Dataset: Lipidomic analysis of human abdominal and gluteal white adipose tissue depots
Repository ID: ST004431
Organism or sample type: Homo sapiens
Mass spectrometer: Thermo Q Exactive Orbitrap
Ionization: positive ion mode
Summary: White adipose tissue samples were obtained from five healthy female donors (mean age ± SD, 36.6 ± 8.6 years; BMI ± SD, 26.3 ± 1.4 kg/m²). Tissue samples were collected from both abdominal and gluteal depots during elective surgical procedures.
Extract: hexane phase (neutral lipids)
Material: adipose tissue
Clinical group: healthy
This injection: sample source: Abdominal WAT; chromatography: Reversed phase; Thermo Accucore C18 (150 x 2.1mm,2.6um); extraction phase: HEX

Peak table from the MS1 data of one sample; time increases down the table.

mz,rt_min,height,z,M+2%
612.8821,32.75,1.3e5,-,-
816.8453,32.75,1.0e5,-,-
680.8694,32.75,1.0e5,-,-
748.8564,32.75,9.7e4,-,-
258.1106,32.75,7.0e4,-,-
646.7894,32.80,1.1e5,-,-
714.7782,32.80,1.1e5,-,-
292.1718,32.80,9.9e4,-,-
782.7660,32.80,9.7e4,-,-
314.0980,32.80,8.4e4,-,-
252.1235,32.80,5.9e4,-,-
340.2938,32.80,4.4e4,-,-
374.8399,32.85,2.7e5,-,-
442.8278,32.85,2.6e5,-,-
510.8157,32.85,1.9e5,-,-
578.8032,32.85,1.5e5,-,-
550.8524,32.85,1.2e5,-,-
254.1392,32.85,1.1e5,-,-
482.8650,32.85,1.1e5,-,-
252.1600,32.85,8.9e4,-,-
618.8398,32.85,8.4e4,-,-
652.7475,32.85,7.0e4,-,-
686.8269,32.85,6.1e4,-,-
647.2108,32.85,5.8e4,-,-
585.3754,32.85,4.6e4,-,-
273.9456,32.85,3.8e4,-,-
306.8523,32.89,4.2e5,-,-
492.8853,32.89,1.5e5,-,-
346.8891,32.89,1.4e5,-,-
414.8773,32.89,1.4e5,-,-
426.8022,32.89,1.3e5,-,-
448.7845,32.89,9.9e4,-,-
634.8175,32.89,8.1e4,-,-
586.3752,32.89,7.0e4,-,-
673.6265,32.89,6.9e4,-,-
638.4057,32.89,6.9e4,-,-
629.4009,32.89,6.6e4,-,-
673.4265,32.89,6.4e4,-,-
655.8159,32.89,6.3e4,-,-
488.8220,32.89,6.1e4,-,-
